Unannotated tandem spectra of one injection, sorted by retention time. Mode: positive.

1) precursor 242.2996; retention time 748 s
m/z	Relative
64.9887	6
88.9967	11
100.1199	27
104.9258	6
105.8872	8
109.0672	11
121.1153	20
123.0946	14
133.9784	8
142.1654	100
143.1676	13
144.0821	8
144.1705	5
150.9828	9
159.0010	10
160.1009	10
184.1008	7
184.2156	30
186.2354	19
187.1641	7
187.2391	8
198.2272	8
225.1589	7
242.2986	97

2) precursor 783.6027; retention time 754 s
m/z	Relative
115.0815	26
179.1102	19
267.1993	19
271.6961	15
273.7119	13
291.2413	14
380.2736	15
380.7581	15
382.2841	15
408.7743	15
409.3292	16
416.1183	14
439.3421	16
441.3612	15
446.3200	18
467.8478	28
468.0224	15
496.3616	14
505.3787	17
509.0763	15
525.3930	14
554.4134	15
562.4184	13
569.9064	16
583.4478	13
605.4546	13
613.4789	14
613.7596	14
711.0255	15
739.7499	19
742.9597	13
751.0489	14
762.2824	15
778.5991	14
780.3253	15
783.5992	100

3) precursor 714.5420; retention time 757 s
m/z	Relative
175.1481	20
186.1346	11
195.0126	11
238.7560	12
255.1809	16
278.7011	12
351.2520	20
389.2893	16
409.3065	15
409.9703	12
420.3112	19
430.0014	13
438.3305	27
467.3473	14
467.8694	11
487.3630	11
496.3838	15
497.4030	11
525.3969	14
526.4095	12
554.4181	19
554.9496	11
579.7803	11
583.9501	16
597.1313	12
629.4946	10
679.5201	11
699.8144	16
703.4902	12
710.7875	16
711.0451	12
711.4883	28
714.5424	100

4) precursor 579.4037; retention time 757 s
m/z	Relative
196.1441	7
233.0250	9
235.0322	8
237.0236	11
242.3017	8
277.0938	13
287.1375	8
289.0169	9
299.2278	11
317.2109	8
327.1953	11
327.2684	9
328.2540	9
343.2533	8
344.2669	10
362.1206	8
369.2868	7
371.2072	10
371.2761	7
373.2700	21
383.2537	8
390.8412	9
393.2266	7
408.1770	7
440.2942	7
445.1087	9
494.1982	11
497.3454	7
514.1506	8
515.3956	9
523.7425	8
531.3542	7
535.3486	10
576.4534	15
577.3858	9
579.4039	100

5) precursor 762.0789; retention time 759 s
m/z	Relative
127.0891	26
157.0970	28
157.1169	25
305.2184	30
313.7201	30
376.9339	25
409.8024	26
416.2998	25
450.9977	28
459.9967	32
467.3597	42
468.3659	28
479.3582	25
488.6771	31
495.3633	27
498.5231	29
541.7729	24
548.4380	25
583.9520	45
641.4899	28
659.8314	26
678.8354	28
693.0601	24
697.0644	25
714.0466	33
725.0344	30
731.8516	30
744.5611	29
747.5966	29
758.0750	28
758.3268	25
762.0854	100

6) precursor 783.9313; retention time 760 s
m/z	Relative
102.0695	11
117.1004	9
186.1326	21
215.1599	26
273.2145	19
313.2771	10
333.7382	11
342.2502	14
351.7450	9
380.2733	10
387.2704	9
389.2776	9
409.3076	12
430.4108	12
438.3160	13
438.8207	14
467.3466	11
470.9369	10
495.3574	9
496.3687	14
497.3638	9
505.3716	9
525.4276	10
554.4130	15
573.7455	11
593.4255	10
642.0165	10
670.0189	11
749.5990	16
750.0508	9
750.3176	10
750.5636	11
750.8170	18
751.0403	12
780.8113	12
783.9333	100

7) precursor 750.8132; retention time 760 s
m/z	Relative
158.9831	18
186.1346	18
233.1850	19
244.1916	19
247.8466	31
297.1974	21
302.2222	18
305.8932	20
314.8272	19
337.9278	19
338.2348	21
380.2668	20
409.7981	19
438.3184	18
439.3072	18
487.7104	18
493.6907	18
526.9005	18
549.7776	18
554.4147	26
558.7216	21
564.4597	18
583.4359	18
583.9350	18
585.4377	20
596.0969	18
612.4757	24
677.8066	20
714.2907	18
714.5287	27
717.0577	22
727.6530	21
737.5931	18
746.9235	20
747.3019	19
750.8038	100

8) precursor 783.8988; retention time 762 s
m/z	Relative
157.1062	10
175.1312	9
229.1707	9
293.1007	9
321.1955	8
331.1910	8
357.9131	11
380.2597	8
395.9288	8
400.2880	9
409.2772	18
435.9790	8
437.2875	8
438.3002	7
438.8118	8
467.3236	15
516.3505	8
532.3646	8
583.4196	20
583.9094	8
641.4714	14
641.9746	8
650.5251	8
670.4910	8
715.0285	9
722.8588	8
740.2689	8
750.5160	8
750.7778	8
751.0150	10
751.2806	11
760.3236	8
764.5270	8
774.3272	9
781.5631	11
783.8979	100

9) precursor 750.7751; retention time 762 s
m/z	Relative
140.0730	23
215.1541	12
231.1703	14
267.1880	15
300.7016	12
352.2529	13
356.0351	14
371.2534	21
377.2505	13
379.2437	13
389.2660	15
395.9209	12
409.2804	35
467.3177	23
493.3174	12
496.8517	11
525.3854	12
554.3609	12
555.4075	13
612.4290	16
612.9337	12
641.4607	18
642.7805	13
661.8250	13
668.1561	13
677.9706	14
680.4783	12
729.0399	15
735.1664	12
746.7303	13
750.7725	100

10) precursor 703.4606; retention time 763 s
m/z	Relative
157.0961	14
215.1439	13
226.9444	16
247.8217	14
267.1750	15
357.9084	14
380.2457	32
400.7504	14
402.7746	19
415.9343	14
435.3070	15
439.2894	16
447.3021	14
459.9980	15
468.3022	17
474.6560	17
496.3205	46
505.3276	16
525.3447	20
526.1518	15
541.3394	16
554.3653	33
563.3614	14
583.8685	15
595.0598	14
612.9182	17
671.4664	14
679.4403	14
692.7808	19
700.1838	14
700.6936	16
701.1252	16
703.4618	100

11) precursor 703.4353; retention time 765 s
m/z	Relative
90.9726	21
99.0764	22
177.1052	22
197.1140	19
228.8111	20
247.8184	20
351.1901	20
373.2193	25
377.2143	19
380.2705	22
380.7301	35
425.1064	20
429.2561	20
474.2914	21
496.3024	21
500.0603	22
525.3315	37
547.3292	33
553.8361	19
574.8654	21
582.8655	22
614.8427	20
633.3758	20
640.0622	20
664.2968	21
683.9297	20
701.3509	27
703.4388	100

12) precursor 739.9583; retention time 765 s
m/z	Relative
80.0493	28
99.0784	27
146.0891	31
186.1111	27
225.1156	28
233.0706	25
253.1258	25
273.1668	31
305.8476	25
371.2231	31
380.2264	31
409.7668	27
435.2654	33
438.2693	25
439.2612	48
453.9377	26
467.7896	42
468.2799	26
473.2745	28
493.6577	29
547.2501	29
555.3481	26
558.3127	26
560.3438	28
563.3472	29
583.8401	39
612.4543	26
680.4218	36
703.1713	27
703.4311	27
706.1853	31
733.0567	30
737.0503	33
739.9635	100

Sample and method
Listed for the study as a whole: Staphylococcus aureus, Staphylococcus haemolyticus, Acinetobacter pittii, Pantoea conspicua
Instrument: maXis
Study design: Bacterial isolates from the International Space Station were extracted with 50% methanol and profiled by C18 LC-MS/MS in positive mode. The study pairs metabolomic data with metagenomes of each isolate. Runs include isolate samples, solvent and resuspension buffer blanks.
Sample: method: C18 reversed phase, positive mode, maXis Impact; material: bacterial isolate extract; extract: 50% methanol
Project: Metabolome vs Metagenome Project
Repository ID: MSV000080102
